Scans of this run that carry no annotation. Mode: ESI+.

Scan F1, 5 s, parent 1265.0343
{"masses": [197.0197, 593.6737, 608.4607, 644.0099, 645.0161, 646.0127, 887.6176, 891.6523, 930.2111, 941.7375, 1100.1382, 1145.5052, 1240.0321],
 "heights": [5, 7, 12, 100, 17, 5, 5, 5, 4, 5, 4, 6, 5]}

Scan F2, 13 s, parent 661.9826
{"masses": [90.9760, 134.9999, 158.9622, 226.9601, 256.9641, 272.9436, 336.9536, 349.9704, 372.9151, 378.9131, 388.9317, 390.9861, 455.9852, 492.8989, 622.0347, 634.8735, 659.9833, 661.9825],
 "heights": [9, 8, 15, 9, 9, 6, 6, 9, 6, 8, 4, 8, 6, 4, 26, 7, 100, 9]}

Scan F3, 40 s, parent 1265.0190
{"masses": [226.9518, 318.3692, 327.3292, 643.9418, 644.0061, 645.0092, 646.0137, 833.7265, 886.7117],
 "heights": [5, 5, 4, 8, 100, 12, 11, 5, 4]}

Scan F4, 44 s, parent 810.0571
{"masses": [131.0104, 189.0406, 190.0425, 249.0717, 321.0036, 434.7764, 440.8860, 484.8717, 503.9232, 538.8436, 585.9592, 592.9710, 626.9075, 638.8497, 644.0061, 645.0206, 646.0081, 751.4898],
 "heights": [7, 100, 21, 14, 8, 8, 11, 7, 10, 8, 14, 7, 7, 11, 31, 11, 11, 12]}

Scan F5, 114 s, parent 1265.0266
{"masses": [627.8614, 630.7380, 643.9579, 644.0120, 645.0159, 647.5986, 782.7379, 844.6957, 1161.5350, 1183.5446],
 "heights": [4, 8, 11, 100, 15, 4, 8, 5, 4, 5]}

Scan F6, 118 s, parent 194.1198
{"masses": [135.0427, 151.9405, 176.0241, 194.1189],
 "heights": [12, 7, 5, 100]}

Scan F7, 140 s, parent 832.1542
{"masses": [170.9586, 211.1319, 212.1373, 217.0778, 268.9636, 288.9170, 503.6964, 516.8862, 516.9413, 590.7975, 644.0112, 644.9973, 662.1655, 728.2492, 736.7625, 747.0175, 747.9389, 829.7232],
 "heights": [10, 100, 30, 5, 7, 7, 8, 7, 5, 6, 22, 7, 7, 6, 7, 6, 5, 5]}

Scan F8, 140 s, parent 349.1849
{"masses": [90.9767, 177.0292, 204.0511, 213.0056, 224.9565, 269.0567, 287.0262, 319.9532, 343.1483, 347.1116, 349.1870],
 "heights": [6, 7, 5, 5, 6, 5, 6, 6, 4, 4, 100]}

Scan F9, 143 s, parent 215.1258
{"masses": [119.0827, 125.9838, 152.8978, 153.9329, 192.8274, 215.1251],
 "heights": [9, 10, 6, 5, 10, 100]}

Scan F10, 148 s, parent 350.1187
{"masses": [170.9625, 176.0656, 220.9122, 231.0045, 234.8676, 320.1009, 332.2626, 333.2526, 348.0526, 348.0832, 348.1253, 350.1195],
 "heights": [13, 8, 10, 7, 9, 23, 7, 7, 5, 7, 100, 43]}

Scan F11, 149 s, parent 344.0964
{"masses": [123.0243, 124.9422, 154.0854, 163.0721, 192.8158, 215.0531, 234.0817, 244.8268, 250.0367, 297.0540, 313.0708, 315.0802, 317.0669, 327.2151, 342.0973, 342.1490, 344.0998],
 "heights": [5, 4, 4, 3, 6, 5, 8, 8, 5, 6, 7, 5, 3, 4, 4, 11, 100]}

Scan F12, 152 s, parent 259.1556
{"masses": [98.8763, 128.0636, 145.0658, 157.0641, 183.0496, 189.0068, 199.1110, 199.9387, 201.1295],
 "heights": [22, 10, 12, 12, 14, 14, 55, 14, 100]}

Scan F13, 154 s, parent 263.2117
{"masses": [157.0636, 199.1111, 200.1159, 201.1262, 202.1307, 261.2057, 263.2115],
 "heights": [6, 12, 11, 14, 12, 100, 30]}

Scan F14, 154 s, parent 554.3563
{"masses": [147.8974, 199.1134, 202.1228, 204.8914, 258.1420, 258.1866, 259.1866, 261.2047, 262.2063, 278.8140, 359.8741, 377.0721, 394.8701, 400.9222, 412.8668, 426.8722, 466.3940],
 "heights": [7, 4, 8, 6, 4, 100, 10, 75, 14, 9, 4, 5, 5, 5, 4, 5, 6]}

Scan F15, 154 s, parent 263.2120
{"masses": [134.0647, 157.0676, 199.1130, 200.1160, 201.1260, 202.1293, 261.2048, 263.2099],
 "heights": [5, 4, 8, 10, 9, 8, 100, 32]}

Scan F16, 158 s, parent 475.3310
{"masses": [83.0142, 278.8929, 288.8843, 298.8795, 344.9981, 347.9604, 475.3247],
 "heights": [12, 8, 9, 11, 12, 5, 100]}

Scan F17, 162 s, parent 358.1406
{"masses": [136.0721, 180.8902, 196.0477, 208.8841, 214.0502, 222.0622, 241.0771, 268.1032, 269.0721, 283.0840, 284.1163, 286.1068, 295.0927, 299.1181, 322.0566, 326.1106, 347.0612, 358.1405],
 "heights": [5, 6, 5, 4, 4, 5, 5, 5, 4, 8, 8, 5, 7, 10, 7, 12, 5, 100]}

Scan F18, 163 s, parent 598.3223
{"masses": [176.9972, 196.0973, 256.7913, 282.9198, 286.1497, 298.1248, 298.1578, 299.1643, 301.1733, 302.1772, 333.9481, 347.9022, 350.9197, 393.9834, 449.0461, 481.9016, 505.9317, 554.9006],
 "heights": [5, 6, 5, 6, 12, 5, 100, 17, 51, 8, 5, 6, 6, 5, 6, 6, 5, 6]}

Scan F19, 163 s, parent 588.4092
{"masses": [196.9266, 240.9173, 256.8292, 298.8069, 339.2015, 396.8893, 400.8501, 405.8661, 420.8642, 456.8869, 507.7169, 510.2864, 519.7812, 530.7477, 562.9589, 586.0443, 586.1573, 588.4064],
 "heights": [6, 4, 3, 3, 6, 6, 4, 3, 10, 3, 7, 3, 5, 4, 3, 7, 4, 100]}

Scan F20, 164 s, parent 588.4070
{"masses": [194.9384, 202.8808, 236.9231, 260.0084, 274.9317, 330.9561, 333.1988, 361.7714, 394.8118, 422.8351, 455.9608, 502.8360, 506.7477, 570.4010, 570.8028, 573.0016, 588.4124],
 "heights": [5, 5, 8, 4, 6, 4, 4, 5, 5, 3, 7, 8, 5, 7, 6, 5, 100]}

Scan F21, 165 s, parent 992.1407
{"masses": [190.0849, 191.0891, 201.0116, 204.0309, 220.0363, 221.0278, 368.1049, 369.1076, 370.1118, 371.0370, 371.1238, 372.1250, 373.1215],
 "heights": [24, 5, 4, 5, 7, 7, 47, 8, 9, 4, 100, 19, 11]}

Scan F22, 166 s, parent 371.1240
{"masses": [101.9814, 188.9205, 190.0850, 191.0854, 204.0345, 219.0199, 220.0093, 220.0443, 221.0340, 222.0362, 223.0428, 270.9288, 298.1193, 313.1385, 351.1061, 353.1093, 369.1082, 371.1232],
 "heights": [6, 6, 95, 8, 29, 6, 8, 45, 66, 11, 6, 6, 21, 8, 5, 13, 6, 100]}

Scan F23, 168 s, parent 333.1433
{"masses": [150.0892, 182.0652, 283.1289, 298.1471, 331.1313, 333.1462],
 "heights": [4, 8, 4, 5, 100, 18]}

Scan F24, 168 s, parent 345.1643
{"masses": [136.0758, 149.0715, 150.0733, 150.0908, 151.0994, 168.1019, 180.0504, 181.0565, 198.0592, 199.0594, 271.1218, 283.0911, 285.1425, 298.1134, 302.1473, 313.1400, 343.1494, 345.1652],
 "heights": [2, 2, 1, 2, 10, 3, 4, 2, 25, 1, 2, 2, 1, 2, 1, 3, 8, 100]}

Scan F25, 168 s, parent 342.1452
{"masses": [147.0536, 186.0802, 202.9314, 252.0780, 256.1038, 268.1094, 271.1249, 280.0721, 282.1198, 283.0917, 295.0947, 310.1161, 312.1050, 313.1432, 315.1234, 327.1200, 328.1357, 342.1469],
 "heights": [2, 1, 1, 1, 1, 3, 1, 5, 2, 3, 3, 3, 2, 2, 2, 1, 1, 100]}

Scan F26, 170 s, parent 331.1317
{"masses": [151.1024, 168.1071, 194.0420, 230.1313, 255.1342, 258.1295, 271.1156, 272.1497, 281.1097, 283.1266, 298.1509, 299.1643, 315.1147, 316.1047, 317.1085, 329.0506, 329.1209, 331.1310],
 "heights": [1, 1, 1, 1, 1, 2, 1, 1, 1, 6, 2, 1, 1, 4, 1, 1, 11, 100]}

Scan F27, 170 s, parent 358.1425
{"masses": [149.0684, 152.0901, 197.0910, 240.1495, 241.1266, 254.1220, 256.1503, 270.1539, 282.0898, 285.1403, 299.1816, 300.1685, 301.1733, 302.1683, 335.0646, 338.9868, 356.1291, 358.1432],
 "heights": [12, 32, 13, 10, 13, 9, 10, 20, 10, 56, 13, 65, 16, 17, 9, 14, 34, 100]}

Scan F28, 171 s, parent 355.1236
{"masses": [149.0724, 162.0801, 225.0669, 236.8475, 244.2269, 269.1412, 281.1501, 282.1220, 285.1416, 294.1508, 296.1341, 297.1457, 298.1515, 299.1636, 300.1707, 328.0978, 333.9916, 355.1233],
 "heights": [14, 7, 8, 8, 8, 7, 16, 26, 12, 7, 16, 52, 11, 14, 11, 7, 7, 100]}

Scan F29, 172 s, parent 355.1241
{"masses": [149.0721, 161.0695, 162.0732, 187.0615, 212.8698, 227.1287, 270.1608, 277.8355, 278.1262, 282.1288, 284.1360, 285.1409, 296.1389, 297.1471, 298.1561, 299.1615, 300.1687, 355.1250],
 "heights": [30, 5, 16, 7, 6, 5, 9, 5, 5, 22, 6, 13, 10, 61, 15, 9, 32, 100]}

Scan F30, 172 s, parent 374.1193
{"masses": [184.8809, 204.9419, 228.9419, 239.1723, 254.9261, 268.9861, 271.9693, 275.0441, 284.1115, 307.9971, 312.1043, 313.1084, 314.7776, 326.1114, 327.1249, 328.1296, 338.0028, 374.1167],
 "heights": [6, 7, 9, 10, 9, 12, 12, 10, 8, 13, 20, 19, 10, 19, 15, 8, 14, 100]}

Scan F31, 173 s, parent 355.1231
{"masses": [149.0710, 151.0720, 152.0880, 162.0802, 242.9484, 254.1239, 256.1319, 282.1238, 284.1369, 285.1427, 296.1403, 297.1147, 297.1465, 298.1499, 299.1589, 300.1652, 328.1083, 355.1220],
 "heights": [9, 3, 8, 6, 4, 6, 4, 22, 6, 8, 11, 5, 33, 9, 14, 11, 5, 100]}

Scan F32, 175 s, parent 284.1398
{"masses": [83.0842, 132.0268, 138.0875, 192.0880, 231.1401, 268.1003, 269.1165, 272.1379, 284.1405],
 "heights": [9, 7, 9, 8, 6, 7, 8, 19, 100]}

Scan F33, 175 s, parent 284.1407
{"masses": [136.0743, 149.0693, 199.0786, 222.8963, 233.0688, 235.9436, 257.1165, 262.9344, 269.1190, 272.1272, 284.1406],
 "heights": [5, 7, 4, 7, 3, 5, 4, 5, 15, 3, 100]}

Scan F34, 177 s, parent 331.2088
{"masses": [136.0763, 149.0704, 150.0924, 152.0887, 159.0045, 182.0651, 210.9039, 240.1172, 255.1313, 272.1525, 282.1119, 283.1205, 297.1447, 298.1530, 315.0906, 316.1071, 329.1135, 331.2105],
 "heights": [8, 7, 25, 17, 7, 16, 11, 7, 11, 11, 8, 9, 15, 21, 6, 19, 23, 100]}

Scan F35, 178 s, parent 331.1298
{"masses": [136.0783, 149.0785, 150.0892, 152.0913, 180.0517, 182.0649, 183.0682, 254.1122, 271.8717, 272.1507, 283.1248, 284.1289, 296.1368, 297.1463, 300.1590, 316.1100, 329.1139, 331.1316],
 "heights": [1, 2, 2, 3, 2, 3, 1, 1, 1, 2, 4, 2, 2, 1, 2, 3, 16, 100]}

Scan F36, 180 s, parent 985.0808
{"masses": [334.0514, 336.0485, 364.0624, 365.0685, 366.0609, 644.0110, 645.0137],
 "heights": [13, 4, 100, 23, 28, 40, 5]}

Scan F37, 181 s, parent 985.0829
{"masses": [334.0519, 336.0537, 364.0624, 365.0662, 366.0581, 367.0596, 644.0155],
 "heights": [9, 5, 100, 30, 20, 4, 27]}

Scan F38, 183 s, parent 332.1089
{"masses": [295.1415, 330.1121, 332.1089],
 "heights": [16, 100, 56]}

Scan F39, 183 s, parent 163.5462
{"masses": [96.0366, 103.0298, 106.0395, 119.0152, 133.0306],
 "heights": [60, 100, 79, 71, 94]}

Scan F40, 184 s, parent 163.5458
{"masses": [129.0564, 136.0616, 146.0671, 149.0641],
 "heights": [80, 84, 67, 100]}

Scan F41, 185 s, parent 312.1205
{"masses": [80.9482, 168.9505, 186.9501, 195.1015, 210.8557, 218.0984, 230.0688, 231.0015, 232.0763, 236.1221, 242.0523, 244.0692, 246.0824, 256.1501, 260.1710, 276.1563, 295.0958, 312.1216],
 "heights": [4, 2, 2, 3, 2, 2, 4, 4, 4, 2, 3, 2, 2, 3, 2, 3, 3, 100]}

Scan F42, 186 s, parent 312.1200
{"masses": [129.1002, 164.0727, 191.9145, 192.9218, 194.0953, 201.1231, 210.9278, 214.9884, 224.9757, 231.0718, 235.1161, 250.8103, 277.1530, 287.1281, 288.0719, 289.9413, 310.0967, 312.1217],
 "heights": [4, 3, 3, 4, 3, 6, 4, 5, 5, 7, 3, 6, 7, 4, 4, 4, 15, 100]}

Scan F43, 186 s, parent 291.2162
{"masses": [137.0074, 213.1285, 214.1351, 228.9638, 241.1579, 274.1707, 274.2064, 291.2158],
 "heights": [6, 12, 8, 5, 7, 4, 11, 100]}

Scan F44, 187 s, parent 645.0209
{"masses": [193.9992, 288.9338, 296.8394, 304.8887, 310.9569, 384.8435, 398.8339, 412.9565, 447.7863, 454.8192, 486.8531, 505.8821, 525.9927, 526.8448, 558.8782, 568.2367, 599.7347, 625.0034],
 "heights": [58, 62, 62, 75, 50, 50, 56, 77, 90, 65, 50, 73, 62, 54, 62, 100, 75, 54]}

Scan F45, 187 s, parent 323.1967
{"masses": [179.0319, 189.0242, 203.0785, 209.0600, 213.1309, 215.0843, 222.8996, 223.0766, 228.1425, 244.0310, 249.0848, 250.0879, 270.1038, 285.0641, 289.1553, 290.1104, 291.1228, 323.1966],
 "heights": [17, 28, 22, 27, 45, 17, 26, 31, 15, 49, 73, 20, 14, 18, 14, 70, 100, 78]}

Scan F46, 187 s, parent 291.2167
{"masses": [84.9583, 118.0865, 137.0120, 147.0740, 155.0069, 159.0736, 178.9012, 194.1530, 206.9326, 215.1457, 216.1499, 222.9309, 291.2167],
 "heights": [7, 7, 20, 6, 10, 8, 11, 11, 7, 25, 7, 6, 100]}

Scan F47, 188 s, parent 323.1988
{"masses": [144.9927, 209.0595, 215.1431, 218.8889, 221.0968, 222.0728, 223.0794, 225.2544, 227.1460, 250.0855, 263.1007, 272.0546, 278.9823, 285.0625, 287.2241, 290.1077, 291.1149, 323.2004],
 "heights": [13, 37, 22, 23, 23, 20, 19, 32, 60, 15, 13, 19, 14, 20, 34, 29, 100, 87]}

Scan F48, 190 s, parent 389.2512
{"masses": [89.0637, 117.9963, 125.0939, 192.9250, 214.9118, 223.0692, 262.9200, 270.9274, 276.2162, 286.9790, 290.8750, 296.8433, 305.0213, 344.8416, 370.1833, 389.2513],
 "heights": [4, 6, 5, 9, 7, 5, 4, 5, 5, 8, 6, 7, 4, 5, 5, 100]}

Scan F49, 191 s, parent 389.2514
{"masses": [90.9778, 124.0875, 127.0907, 159.0201, 171.0017, 191.1053, 194.9200, 224.8967, 238.9728, 260.9235, 262.9020, 266.9103, 269.9258, 308.8503, 348.0140, 358.0036, 373.0234, 389.2496],
 "heights": [12, 9, 11, 11, 15, 11, 11, 7, 9, 7, 8, 11, 11, 7, 10, 11, 11, 100]}

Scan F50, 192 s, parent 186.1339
{"masses": [75.0259, 89.0368, 101.0391, 107.0526, 127.0941, 128.0970, 129.0895, 144.9947, 145.1058, 146.1072, 147.1186, 155.0735, 163.1155, 164.1152, 171.0235, 181.1269, 182.1243, 186.1313],
 "heights": [12, 6, 6, 7, 23, 12, 6, 8, 27, 6, 9, 5, 100, 7, 9, 6, 8, 14]}

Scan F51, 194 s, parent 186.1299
{"masses": [79.0192, 127.0945, 143.0840, 145.1050, 158.9230, 163.1150, 163.9677, 164.1169, 181.1296, 186.1315],
 "heights": [8, 31, 5, 34, 7, 100, 6, 6, 35, 12]}

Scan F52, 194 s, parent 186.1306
{"masses": [93.0422, 95.0026, 103.0560, 117.0007, 127.0940, 128.0925, 145.0001, 145.1060, 146.1066, 147.1953, 148.0670, 163.0033, 163.1144, 163.9393, 164.1187, 165.1240, 181.1360],
 "heights": [14, 8, 8, 11, 44, 9, 17, 51, 9, 5, 6, 9, 100, 6, 10, 9, 19]}

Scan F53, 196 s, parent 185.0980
{"masses": [75.0255, 111.0629, 127.0951, 140.0569, 144.0466, 144.9920, 145.1037, 163.1161, 181.1241, 183.0571, 185.1012],
 "heights": [5, 6, 20, 4, 5, 12, 33, 100, 25, 6, 4]}

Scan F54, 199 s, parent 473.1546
{"masses": [99.9908, 234.0937, 254.8143, 292.0773, 300.1705, 306.0827, 312.8509, 325.1542, 356.1697, 359.1181, 378.1105, 378.1428, 381.1643, 412.8215, 441.0855, 470.1523, 471.1491, 473.1575],
 "heights": [10, 11, 11, 10, 32, 26, 13, 11, 14, 10, 11, 11, 24, 11, 11, 15, 28, 100]}

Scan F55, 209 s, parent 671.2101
{"masses": [149.0703, 182.0657, 216.9212, 226.9041, 263.1032, 282.1276, 297.1525, 299.1603, 300.1663, 310.9702, 328.1117, 329.1172, 331.1306, 336.9874, 342.0904, 387.7661, 492.7545, 671.2083],
 "heights": [13, 8, 8, 8, 9, 25, 27, 8, 25, 8, 100, 9, 41, 8, 8, 8, 8, 33]}

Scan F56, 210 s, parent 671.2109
{"masses": [148.9490, 149.0712, 182.0613, 282.1281, 285.1405, 296.9980, 297.1470, 299.1598, 300.1625, 301.1830, 328.0593, 328.1141, 329.1257, 331.1369, 361.0992, 364.1048, 402.8309, 671.2159],
 "heights": [7, 7, 21, 8, 7, 7, 60, 11, 13, 8, 7, 100, 15, 28, 18, 6, 7, 14]}

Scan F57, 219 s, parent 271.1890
{"masses": [100.0902, 143.0866, 195.1419, 206.9284, 215.1427, 255.1588, 271.1894],
 "heights": [5, 4, 5, 4, 4, 13, 100]}

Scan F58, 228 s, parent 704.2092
{"masses": [159.0188, 278.8948, 281.0746, 294.0944, 314.1512, 390.8025, 479.2487, 514.8989, 525.7442, 538.6882, 569.7358, 578.0798, 598.7592, 609.1481, 643.9366, 644.0140, 645.0145, 662.9882],
 "heights": [5, 5, 5, 12, 7, 5, 5, 6, 5, 5, 6, 5, 4, 6, 9, 100, 35, 5]}

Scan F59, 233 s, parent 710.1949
{"masses": [276.1926, 318.0867, 319.0912, 321.1066, 323.1138, 336.0966, 336.1216, 339.1095, 492.2335, 512.7482, 527.8552, 589.8489, 605.0325, 611.7657, 643.2236, 644.2414, 646.2346, 710.1867],
 "heights": [9, 34, 11, 100, 12, 18, 12, 9, 9, 10, 10, 9, 13, 8, 11, 8, 12, 14]}

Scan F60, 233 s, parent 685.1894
{"masses": [107.9646, 201.0978, 296.1028, 297.1063, 299.1211, 300.1291, 311.1297, 312.1380, 313.1170, 314.1333, 314.1600, 340.8201],
 "heights": [4, 4, 100, 10, 48, 14, 25, 8, 4, 4, 6, 4]}

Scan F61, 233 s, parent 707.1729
{"masses": [164.9263, 299.1222, 318.0866, 319.0965, 320.1024, 321.1072, 336.0976, 337.0948, 502.9539, 578.6590, 617.1888, 643.2312, 643.2679, 644.0087, 645.0138, 646.0146, 650.0192, 688.7737],
 "heights": [7, 6, 27, 8, 6, 16, 7, 8, 6, 6, 9, 10, 7, 100, 15, 13, 6, 6]}

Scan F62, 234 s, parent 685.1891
{"masses": [117.9941, 226.9394, 246.9028, 280.8887, 281.0732, 291.2022, 296.1030, 297.0765, 297.1083, 299.1208, 300.1248, 311.1304, 426.8340, 454.8064, 460.7941, 582.6088, 583.1923, 685.1979],
 "heights": [6, 6, 5, 6, 7, 6, 100, 6, 9, 77, 15, 25, 5, 7, 5, 6, 5, 7]}

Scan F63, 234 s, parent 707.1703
{"masses": [83.0132, 318.0848, 321.0993, 383.2497, 643.9207, 644.0141, 645.0104, 707.1754],
 "heights": [4, 17, 9, 4, 7, 100, 24, 8]}

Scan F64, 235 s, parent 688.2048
{"masses": [120.9839, 226.9617, 295.9207, 296.1027, 297.1044, 298.1067, 299.1245, 300.1130, 311.1261, 312.1229, 314.0927, 314.1452, 414.8585, 462.8020, 523.7253, 554.0872, 644.0827, 688.2068],
 "heights": [7, 5, 5, 100, 28, 7, 79, 14, 27, 5, 5, 18, 5, 6, 5, 5, 6, 8]}

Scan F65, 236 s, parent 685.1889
{"masses": [224.0801, 296.1034, 297.1059, 299.1215, 300.1292, 311.1264, 311.1871, 332.7900, 450.7285, 465.9539, 480.8012, 499.1113, 508.8209, 561.1558, 568.9706, 594.4241, 640.9963, 645.6719],
 "heights": [7, 100, 14, 44, 4, 19, 5, 5, 6, 4, 5, 7, 5, 4, 5, 5, 5, 5]}

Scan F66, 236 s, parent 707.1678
{"masses": [83.0197, 318.0850, 321.1007, 332.9605, 333.1111, 336.0918, 351.1191, 362.9154, 428.8235, 436.3734, 530.9714, 620.9646, 643.2389, 643.9531, 644.0101, 645.0312, 646.2719, 682.4713],
 "heights": [5, 28, 16, 5, 5, 5, 6, 8, 6, 6, 6, 5, 6, 6, 100, 14, 8, 6]}

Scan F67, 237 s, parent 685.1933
{"masses": [82.9461, 211.0150, 214.0125, 278.8888, 296.1049, 296.1411, 297.1087, 299.1264, 311.1245, 378.8750, 463.0089, 492.6521, 505.1976, 550.8016, 570.7879, 580.8280, 586.6648, 685.1915],
 "heights": [15, 11, 9, 11, 100, 7, 15, 15, 26, 8, 10, 10, 10, 8, 12, 7, 9, 10]}

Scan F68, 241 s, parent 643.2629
{"masses": [114.0559, 160.0251, 283.0212, 300.8158, 306.2103, 325.8850, 328.0988, 329.1108, 354.8532, 362.8961, 392.8268, 454.6779, 460.8035, 491.0514, 502.8090, 524.8458, 584.8365, 640.0170],
 "heights": [86, 100, 62, 52, 70, 54, 52, 72, 66, 74, 58, 54, 72, 64, 54, 56, 70, 84]}

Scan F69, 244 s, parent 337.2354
{"masses": [209.0813, 217.8720, 234.8863, 255.0677, 269.0326, 277.1785, 313.1741, 320.2288, 335.2206, 337.2404],
 "heights": [12, 8, 7, 7, 9, 9, 12, 8, 11, 100]}

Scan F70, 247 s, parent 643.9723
{"masses": [83.0195, 187.1163, 189.0653, 301.1772, 326.8228, 327.0923, 336.8005, 384.0872, 400.8285, 401.9350, 404.8474, 450.9878, 475.3352, 482.7907, 542.7352, 561.8600, 641.3384, 642.3086],
 "heights": [33, 63, 54, 40, 42, 52, 46, 46, 75, 38, 83, 67, 88, 81, 44, 88, 100, 50]}

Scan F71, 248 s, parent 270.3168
{"masses": [82.9413, 186.2231, 187.2269, 188.9225, 193.1949, 223.2029, 244.9188, 267.0917, 270.3189],
 "heights": [8, 27, 12, 6, 5, 4, 7, 7, 100]}

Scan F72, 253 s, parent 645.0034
{"masses": [236.9394, 278.8965, 367.2963, 372.9542, 381.9405, 385.0117, 403.0595, 431.0927, 435.2171, 458.7762, 464.8070, 482.8227, 529.1048, 545.0754, 545.1877, 594.9543, 598.8132, 606.0599],
 "heights": [73, 61, 63, 80, 71, 100, 68, 85, 66, 61, 78, 80, 61, 78, 83, 66, 66, 88]}

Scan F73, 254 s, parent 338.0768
{"masses": [82.9447, 191.1786, 225.0414, 235.8310, 252.9397, 277.0846, 295.1402, 338.0790],
 "heights": [17, 18, 20, 12, 28, 23, 23, 100]}

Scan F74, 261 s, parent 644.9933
{"masses": [197.1153, 228.9134, 239.9425, 298.9641, 311.2485, 357.1418, 365.1412, 371.1641, 402.8015, 424.7131, 448.3275, 524.6786, 525.8562, 579.8381, 583.6778, 603.9229, 614.7390, 629.0127],
 "heights": [53, 75, 54, 61, 53, 47, 100, 66, 61, 44, 37, 47, 49, 56, 49, 47, 54, 53]}

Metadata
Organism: Homo sapiens
MS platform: maXis
Sample: run type: standard
Project: DrugMetabolism
Repository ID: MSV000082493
